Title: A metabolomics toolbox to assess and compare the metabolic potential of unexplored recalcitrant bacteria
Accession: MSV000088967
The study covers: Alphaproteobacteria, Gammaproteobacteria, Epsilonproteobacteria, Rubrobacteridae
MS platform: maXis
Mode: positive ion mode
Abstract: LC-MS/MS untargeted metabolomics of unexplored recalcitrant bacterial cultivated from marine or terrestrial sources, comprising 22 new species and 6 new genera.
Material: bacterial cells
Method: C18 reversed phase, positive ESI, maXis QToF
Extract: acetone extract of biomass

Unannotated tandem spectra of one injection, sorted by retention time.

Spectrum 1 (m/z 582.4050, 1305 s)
|Mass|rel_int %|
|:-:|:-:|
|582.4047|100|
|582.7353|1|

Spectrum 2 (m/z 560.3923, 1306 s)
|Mass|rel_int %|
|:-:|:-:|
|560.3909|100|

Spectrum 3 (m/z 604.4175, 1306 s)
|Mass|rel_int %|
|:-:|:-:|
|602.0585|1|
|604.4175|100|

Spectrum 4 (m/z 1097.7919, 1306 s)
|Mass|rel_int %|
|:-:|:-:|
|767.4775|1|
|1097.7927|100|

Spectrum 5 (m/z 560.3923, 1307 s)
|Mass|rel_int %|
|:-:|:-:|
|560.3916|100|
|560.7165|1|

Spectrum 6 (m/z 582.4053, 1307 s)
|Mass|rel_int %|
|:-:|:-:|
|582.4048|100|

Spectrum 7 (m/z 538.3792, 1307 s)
|Mass|rel_int %|
|:-:|:-:|
|538.3420|2|
|538.3787|100|
|538.8456|1|

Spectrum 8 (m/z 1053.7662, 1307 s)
|Mass|rel_int %|
|:-:|:-:|
|723.4526|1|
|1053.7659|100|

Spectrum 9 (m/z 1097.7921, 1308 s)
|Mass|rel_int %|
|:-:|:-:|
|767.4772|1|
|1097.7911|100|

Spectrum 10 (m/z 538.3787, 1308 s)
|Mass|rel_int %|
|:-:|:-:|
|538.3783|100|
|538.8416|1|

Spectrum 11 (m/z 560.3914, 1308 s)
|Mass|rel_int %|
|:-:|:-:|
|560.3912|100|

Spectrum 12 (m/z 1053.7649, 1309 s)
|Mass|rel_int %|
|:-:|:-:|
|723.4512|1|
|1053.7657|100|

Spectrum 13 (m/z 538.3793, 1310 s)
|Mass|rel_int %|
|:-:|:-:|
|538.3779|100|
|538.8448|1|

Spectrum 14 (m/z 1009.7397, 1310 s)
|Mass|rel_int %|
|:-:|:-:|
|679.4252|1|
|1009.7397|100|

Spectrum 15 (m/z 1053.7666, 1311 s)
|Mass|rel_int %|
|:-:|:-:|
|723.4525|1|
|1053.7664|100|

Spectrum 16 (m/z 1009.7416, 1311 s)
|Mass|rel_int %|
|:-:|:-:|
|679.4273|1|
|1009.7410|100|

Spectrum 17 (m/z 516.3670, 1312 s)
|Mass|rel_int %|
|:-:|:-:|
|451.3558|1|
|513.4122|1|
|514.4173|22|
|516.3647|100|

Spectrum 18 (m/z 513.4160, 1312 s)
|Mass|rel_int %|
|:-:|:-:|
|513.4142|100|

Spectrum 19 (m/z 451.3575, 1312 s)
|Mass|rel_int %|
|:-:|:-:|
|172.2060|1|
|451.3564|100|

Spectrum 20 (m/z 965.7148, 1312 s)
|Mass|rel_int %|
|:-:|:-:|
|635.3986|1|
|965.7149|100|

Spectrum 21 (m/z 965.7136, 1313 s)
|Mass|rel_int %|
|:-:|:-:|
|635.3994|1|
|965.7137|100|

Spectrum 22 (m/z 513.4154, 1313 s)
|Mass|rel_int %|
|:-:|:-:|
|513.4141|100|

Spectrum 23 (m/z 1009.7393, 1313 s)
|Mass|rel_int %|
|:-:|:-:|
|679.4276|1|
|1009.7412|100|

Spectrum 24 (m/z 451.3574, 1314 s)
|Mass|rel_int %|
|:-:|:-:|
|449.4851|1|
|451.3569|100|

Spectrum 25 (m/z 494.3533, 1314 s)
|Mass|rel_int %|
|:-:|:-:|
|451.3563|12|
|452.3608|7|
|453.3643|2|
|494.3520|100|

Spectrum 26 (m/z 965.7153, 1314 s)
|Mass|rel_int %|
|:-:|:-:|
|965.6454|2|
|965.7157|100|
|966.1456|1|

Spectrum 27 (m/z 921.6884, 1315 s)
|Mass|rel_int %|
|:-:|:-:|
|591.3732|1|
|921.6883|100|

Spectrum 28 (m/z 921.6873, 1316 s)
|Mass|rel_int %|
|:-:|:-:|
|921.6152|3|
|921.6874|100|
|922.1130|1|

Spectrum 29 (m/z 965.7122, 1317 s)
|Mass|rel_int %|
|:-:|:-:|
|965.6412|2|
|965.7134|100|
|966.1337|1|

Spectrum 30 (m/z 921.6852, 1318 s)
|Mass|rel_int %|
|:-:|:-:|
|591.3735|1|
|921.6870|100|

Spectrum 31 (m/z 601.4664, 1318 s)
|Mass|rel_int %|
|:-:|:-:|
|599.4020|1|
|601.4660|100|

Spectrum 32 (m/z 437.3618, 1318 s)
|Mass|rel_int %|
|:-:|:-:|
|437.3253|3|
|437.3618|100|

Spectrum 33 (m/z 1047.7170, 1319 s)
|Mass|rel_int %|
|:-:|:-:|
|309.2794|1|
|621.3492|1|
|765.4614|3|
|766.4655|1|
|837.4817|1|
|903.6052|2|
|904.6044|1|
|1045.6887|2|
|1047.7198|100|

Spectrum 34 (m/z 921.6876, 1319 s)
|Mass|rel_int %|
|:-:|:-:|
|591.3735|1|
|921.6875|100|

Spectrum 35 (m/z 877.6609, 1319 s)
|Mass|rel_int %|
|:-:|:-:|
|451.3554|1|
|877.6614|100|

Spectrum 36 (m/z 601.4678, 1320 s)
|Mass|rel_int %|
|:-:|:-:|
|124.0881|1|
|239.1656|1|
|309.2801|1|
|598.9077|1|
|599.4063|1|
|601.4669|100|

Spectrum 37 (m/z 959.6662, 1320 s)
|Mass|rel_int %|
|:-:|:-:|
|677.4108|1|
|957.6331|1|
|959.6677|100|

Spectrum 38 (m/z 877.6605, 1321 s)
|Mass|rel_int %|
|:-:|:-:|
|877.5887|3|
|877.6614|100|
|878.0722|1|

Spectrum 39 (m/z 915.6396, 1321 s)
|Mass|rel_int %|
|:-:|:-:|
|309.2790|1|
|633.3839|1|
|705.4018|1|
|915.6389|100|

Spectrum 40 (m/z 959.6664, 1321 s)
|Mass|rel_int %|
|:-:|:-:|
|309.2795|1|
|677.4098|1|
|815.5495|1|
|957.6336|1|
|959.6659|100|

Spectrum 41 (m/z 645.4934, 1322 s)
|Mass|rel_int %|
|:-:|:-:|
|309.2802|1|
|642.9314|3|
|643.4323|2|
|643.9335|1|
|645.4922|100|

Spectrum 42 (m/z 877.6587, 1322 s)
|Mass|rel_int %|
|:-:|:-:|
|547.3470|1|
|877.6606|100|

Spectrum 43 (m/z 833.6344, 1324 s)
|Mass|rel_int %|
|:-:|:-:|
|833.5625|5|
|833.6351|100|
|834.0388|1|

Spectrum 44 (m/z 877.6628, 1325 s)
|Mass|rel_int %|
|:-:|:-:|
|877.5885|6|
|877.6616|100|

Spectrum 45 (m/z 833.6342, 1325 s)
|Mass|rel_int %|
|:-:|:-:|
|833.5622|4|
|833.6349|100|
|834.0355|1|

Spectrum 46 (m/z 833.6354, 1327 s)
|Mass|rel_int %|
|:-:|:-:|
|833.5624|3|
|833.6357|100|
|834.0368|2|

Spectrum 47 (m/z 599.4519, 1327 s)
|Mass|rel_int %|
|:-:|:-:|
|596.8947|1|
|597.3967|2|
|597.8993|1|
|599.4514|100|

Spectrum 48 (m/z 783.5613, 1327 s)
|Mass|rel_int %|
|:-:|:-:|
|226.9526|1|
|309.2801|1|
|750.4882|1|
|751.4932|2|
|751.9940|1|
|752.4965|1|
|781.0256|1|
|781.5038|1|
|783.5623|100|

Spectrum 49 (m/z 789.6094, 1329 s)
|Mass|rel_int %|
|:-:|:-:|
|789.5367|8|
|789.6095|100|

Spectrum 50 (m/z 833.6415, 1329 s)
|Mass|rel_int %|
|:-:|:-:|
|833.5619|8|
|833.6349|100|

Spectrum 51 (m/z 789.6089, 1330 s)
|Mass|rel_int %|
|:-:|:-:|
|789.5374|4|
|789.6102|100|
|789.9967|1|

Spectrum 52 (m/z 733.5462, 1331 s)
|Mass|rel_int %|
|:-:|:-:|
|730.9865|1|
|731.4886|1|
|731.5652|6|
|733.5456|100|

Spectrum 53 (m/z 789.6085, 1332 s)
|Mass|rel_int %|
|:-:|:-:|
|789.5347|3|
|789.6083|100|
|789.9977|2|

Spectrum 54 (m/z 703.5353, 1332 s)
|Mass|rel_int %|
|:-:|:-:|
|600.3865|3|
|600.8888|2|
|606.3871|3|
|606.8917|1|
|663.4390|16|
|663.9409|13|
|664.4433|5|
|664.9417|2|
|669.5278|2|
|701.4351|2|
|701.4828|22|
|701.5554|5|
|701.9641|1|
|703.5353|100|

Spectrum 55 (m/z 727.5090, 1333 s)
|Mass|rel_int %|
|:-:|:-:|
|271.1529|1|
|679.4642|1|
|685.4529|2|
|685.9539|2|
|686.4544|1|
|686.9580|1|
|725.4171|1|
|725.9172|2|
|727.5105|100|

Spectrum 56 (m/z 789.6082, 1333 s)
|Mass|rel_int %|
|:-:|:-:|
|789.5368|3|
|789.6095|100|
|789.9965|1|

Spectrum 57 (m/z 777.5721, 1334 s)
|Mass|rel_int %|
|:-:|:-:|
|742.4967|1|
|775.5099|1|
|775.5915|11|
|777.5721|100|

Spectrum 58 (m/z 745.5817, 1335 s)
|Mass|rel_int %|
|:-:|:-:|
|707.4648|1|
|707.9655|1|
|742.9966|1|
|743.4979|1|
|745.5827|100|

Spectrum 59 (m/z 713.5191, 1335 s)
|Mass|rel_int %|
|:-:|:-:|
|712.4785|1|
|713.5200|100|

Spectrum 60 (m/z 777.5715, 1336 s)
|Mass|rel_int %|
|:-:|:-:|
|226.9524|1|
|713.5185|1|
|742.4990|1|
|742.9946|1|
|775.0113|1|
|775.5920|12|
|777.5725|100|

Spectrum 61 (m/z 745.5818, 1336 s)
|Mass|rel_int %|
|:-:|:-:|
|745.5090|3|
|745.5828|100|
|745.9662|1|

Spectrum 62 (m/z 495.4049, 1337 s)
|Mass|rel_int %|
|:-:|:-:|
|494.3166|5|
|494.8183|2|
|495.3207|2|
|495.4041|100|
|495.8269|1|

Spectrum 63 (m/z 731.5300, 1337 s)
|Mass|rel_int %|
|:-:|:-:|
|728.9711|1|
|729.4862|2|
|729.5505|2|
|729.9802|1|
|731.5309|100|
